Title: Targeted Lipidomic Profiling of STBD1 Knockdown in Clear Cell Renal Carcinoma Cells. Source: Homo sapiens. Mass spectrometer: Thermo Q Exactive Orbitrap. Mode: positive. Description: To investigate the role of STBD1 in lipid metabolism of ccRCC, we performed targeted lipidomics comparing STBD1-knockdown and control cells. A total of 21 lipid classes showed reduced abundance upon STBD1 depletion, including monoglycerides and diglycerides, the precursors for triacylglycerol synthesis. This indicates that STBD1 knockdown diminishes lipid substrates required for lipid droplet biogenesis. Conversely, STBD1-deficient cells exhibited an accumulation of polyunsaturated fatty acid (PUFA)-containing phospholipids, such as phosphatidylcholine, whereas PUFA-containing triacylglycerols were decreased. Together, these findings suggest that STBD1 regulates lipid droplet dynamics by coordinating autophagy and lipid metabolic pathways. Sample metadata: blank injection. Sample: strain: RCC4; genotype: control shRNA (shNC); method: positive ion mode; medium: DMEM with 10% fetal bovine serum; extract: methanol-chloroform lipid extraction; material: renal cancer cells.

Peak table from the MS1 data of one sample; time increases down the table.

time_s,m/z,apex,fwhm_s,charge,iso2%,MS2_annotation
1019,867.7776,1.2e6,7,1,20,
1019,918.8485,1.1e6,7,1,-,TG 55:2; C58H108O6 [M+NH4]+
1019,866.8171,1.0e6,7,1,18,
1019,589.5558,8.0e5,7,1,-,
1019,819.7806,5.5e5,5,1,-,C53H102O5 [M+H]+
1019,897.7884,4.8e5,7,1,22,C56H106O6 [M+Na]+
1021,537.5244,3.6e6,5,1,7,
1021,810.7914,1.9e6,6,1,-,TG O-48:0; C51H100O5 [M+NH4]+
1021,815.7467,1.7e6,6,1,-,
1026,906.8487,1.2e7,6,1,22,TG 54:1; C57H108O6 [M+NH4]+
1026,932.8644,4.9e6,6,1,25,TG 56:2; C59H110O6 [M+NH4]+
1026,911.8037,2.5e6,6,1,20,
1026,958.8799,1.2e6,6,1,34,
1026,937.8197,1.0e6,6,1,26,
1026,605.5507,4.8e5,8,1,-,C39H73O4+
1027,880.8333,1.5e7,7,1,20,TG 52:0; C55H106O6 [M+NH4]+
1027,885.7883,3.1e6,7,1,20,
1027,579.5350,1.3e6,7,1,10,C37H71O4+
1027,607.5661,6.3e5,5,1,-,
1027,964.9267,5.6e5,5,1,-,
1027,950.9106,4.3e5,5,1,-,
1029,369.3516,1.1e6,7,1,-,
1032,890.8541,8.8e5,6,1,27,
1032,920.8641,4.9e5,6,1,-,TG 55:1; C58H110O6 [M+NH4]+
1034,565.5558,4.8e6,6,1,9,
1034,864.8385,4.7e6,6,1,20,
1034,838.8227,3.5e6,6,1,-,
1034,591.5715,2.6e6,6,1,4,
1034,843.7780,2.1e6,6,1,-,
1034,869.7936,2.1e6,6,1,19,
1034,537.5244,8.3e5,6,1,-,
1034,821.7963,5.9e5,5,-,-,
1034,847.8120,5.0e5,6,1,-,C55H107O5+
1037,960.8960,2.8e6,6,1,26,TG 58:2; C61H114O6 [M+NH4]+
1037,986.9117,1.2e6,6,1,30,TG 60:3; C63H116O6 [M+NH4]+
1037,965.8514,6.1e5,5,1,23,
1039,934.8805,3.2e6,6,1,24,
1039,908.8650,3.0e6,5,1,22,TG 54:0; C57H110O6 [M+NH4]+
1039,939.8355,7.6e5,6,1,23,
1039,913.8203,6.8e5,5,-,-,
1045,892.8702,1.0e6,7,1,-,
1045,619.6030,5.5e5,7,1,-,
1045,897.8254,5.2e5,7,-,-,
1047,866.8544,1.5e6,7,1,-,
1047,593.5874,1.4e6,7,1,-,
1047,871.8097,8.6e5,7,1,-,
1047,565.5560,7.0e5,7,1,-,
1048,988.9275,2.3e6,7,1,27,TG 60:2; C63H118O6 [M+NH4]+
1048,1014.9429,6.7e5,7,1,27,TG 62:3; C65H120O6 [M+NH4]+
1048,993.8828,4.4e5,7,1,-,
1050,962.9120,3.1e6,7,1,24,TG 58:1; C61H116O6 [M+NH4]+
1050,967.8673,5.1e5,7,1,-,
1052,936.8964,1.3e6,5,1,20,
1056,889.9434,4.2e5,5,-,-,
1056,920.9017,4.1e5,5,-,-,
1060,990.9433,2.0e6,5,1,25,TG 60:1; C63H120O6 [M+NH4]+
1060,1016.9589,9.5e5,7,1,31,TG 62:2; C65H122O6 [M+NH4]+
1061,964.9277,1.7e6,6,1,-,TG 58:0; C61H118O6 [M+NH4]+
1069,1018.9742,5.0e5,5,1,28,TG 62:1; C65H124O6 [M+NH4]+
1071,992.9587,6.6e5,7,-,-,
1170,764.5747,4.5e5,326,1,-,
1220,453.2291,1.9e6,21,1,1,
1220,439.2134,1.1e6,21,1,1,
1220,294.9518,4.6e5,21,-,-,
1221,352.1084,9.2e5,21,1,-,
1229,789.8036,6.6e6,6,1,16,
1229,395.4053,2.2e6,5,2,-,
1229,736.7770,1.6e6,5,1,12,
1229,863.8769,1.4e6,5,1,16,
1229,811.7855,1.2e6,6,1,14,
1229,432.4420,1.0e6,5,2,-,
1231,226.9514,9.6e5,14,1,-,
1232,430.9142,6.6e5,14,1,-,
1232,362.9264,5.9e5,16,1,-,
